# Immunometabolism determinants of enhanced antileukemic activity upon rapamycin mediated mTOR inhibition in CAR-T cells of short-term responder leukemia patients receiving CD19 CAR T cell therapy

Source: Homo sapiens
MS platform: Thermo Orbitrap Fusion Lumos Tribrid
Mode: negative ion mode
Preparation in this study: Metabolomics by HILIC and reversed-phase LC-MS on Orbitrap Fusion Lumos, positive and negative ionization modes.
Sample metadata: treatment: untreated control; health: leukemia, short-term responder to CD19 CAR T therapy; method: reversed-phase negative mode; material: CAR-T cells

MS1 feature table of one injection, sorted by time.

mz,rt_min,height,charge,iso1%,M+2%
315.906,9.12,2.2e5,-,-,-
105.074,9.12,2.0e5,-,-,-
561.118,9.12,1.8e5,-,-,-
414.019,9.12,1.5e5,1,26,37
291.023,9.12,1.4e5,-,-,-
381.051,9.12,1.3e5,-,-,-
583.100,9.12,1.2e5,-,-,-
242.964,9.12,1.0e5,-,-,-
271.030,9.12,9.7e4,-,-,-
551.099,9.12,9.5e4,-,-,-
236.049,9.12,8.9e4,-,-,-
340.092,9.12,8.6e4,-,-,-
744.126,9.12,7.9e4,-,-,-
579.060,9.12,7.8e4,-,-,-
455.046,9.12,7.4e4,-,-,-
175.057,9.12,7.4e4,-,-,-
277.933,9.14,5.1e5,-,-,-
240.967,9.14,2.6e5,-,-,-
543.155,9.14,1.8e5,-,-,-
537.138,9.14,1.6e5,-,-,-
726.162,9.14,1.4e5,1,23,-
189.027,9.14,1.4e5,-,-,-
335.947,9.14,1.4e5,-,-,-
152.074,9.14,1.2e5,-,-,-
559.121,9.14,1.2e5,1,24,-
187.047,9.14,1.1e5,-,-,-
257.008,9.14,1.0e5,-,-,-
546.087,9.14,8.2e4,1,44,-
271.967,9.14,7.7e4,-,-,-
424.048,9.14,1.9e5,-,-,-
248.975,9.14,1.1e5,-,-,-
575.092,9.14,1.0e5,-,-,-
368.091,9.14,9.6e4,-,-,-
565.137,9.14,9.2e4,-,-,-
296.961,9.14,7.8e4,-,-,-
207.006,9.15,8.6e4,-,-,-
474.030,9.15,7.8e4,-,-,-
241.040,9.16,6.8e5,-,-,-
237.096,9.16,1.3e5,-,-,-
363.981,9.16,1.1e5,-,-,-
308.986,9.16,9.6e4,-,-,-
326.991,9.17,7.5e4,-,-,-
309.028,9.18,9.9e4,-,-,-
160.842,9.19,3.3e5,-,-,-
162.839,9.19,3.0e5,-,-,-
255.822,9.19,1.9e5,-,-,-
257.819,9.19,1.8e5,-,-,-
164.836,9.20,8.9e4,-,-,-
170.942,9.24,2.4e5,-,-,-
142.947,9.24,7.9e4,-,-,-
152.979,9.28,8.6e4,-,-,-
196.941,9.29,2.0e5,-,-,-
197.940,9.29,2.0e5,-,-,-
114.952,9.29,1.2e5,-,-,-
188.908,9.29,9.3e4,-,-,-
199.936,9.35,1.2e5,-,-,-
248.919,9.36,1.5e5,-,-,-
170.871,9.37,1.1e5,-,-,-
180.973,9.38,6.0e5,-,-,-
206.973,9.38,2.2e5,-,-,-
178.978,9.38,1.5e5,-,-,-
172.937,9.38,1.5e5,-,-,-
200.933,9.38,1.4e5,-,-,-
334.911,9.43,9.2e4,-,-,-
206.102,9.47,1.1e5,-,-,-
126.881,9.50,7.5e4,-,-,-
145.051,9.51,3.1e5,1,7,-
230.956,9.51,1.4e5,-,-,-
258.916,9.51,1.2e5,-,-,-
256.955,9.51,9.1e4,-,-,-
154.974,9.52,8.2e4,-,-,-
315.864,9.52,7.3e4,-,-,-
187.061,9.56,1.4e5,1,10,-
189.077,9.57,7.7e4,-,-,-
164.927,9.60,7.7e4,-,-,-
102.949,9.61,9.8e4,-,-,-
387.025,9.64,4.9e5,1,13,4
404.015,9.64,1.1e5,-,-,-
376.996,9.64,8.3e4,-,-,-
205.840,9.68,2.8e5,-,-,-
207.837,9.68,2.5e5,-,-,-
209.834,9.68,9.0e4,-,-,-
228.163,9.69,9.0e4,-,-,-
326.903,9.72,9.6e4,-,-,-
180.900,9.73,1.2e5,-,-,-
231.087,9.76,1.2e5,-,-,-
171.012,9.85,3.5e5,1,7,-
129.056,9.87,1.5e5,-,-,-
243.087,9.95,9.7e4,-,-,-
213.077,9.95,8.2e4,-,-,-
146.939,9.97,4.4e5,-,-,-
172.868,9.99,7.2e4,-,-,-
201.077,10.00,2.9e5,-,-,-
178.051,10.02,6.5e5,1,9,-
203.092,10.06,1.4e5,-,-,-
261.107,10.10,1.0e5,-,-,-
159.066,10.10,5.9e5,1,9,-
303.914,10.18,1.1e5,-,-,-
165.019,10.19,4.5e5,1,10,-
225.897,10.19,3.7e5,-,-,-
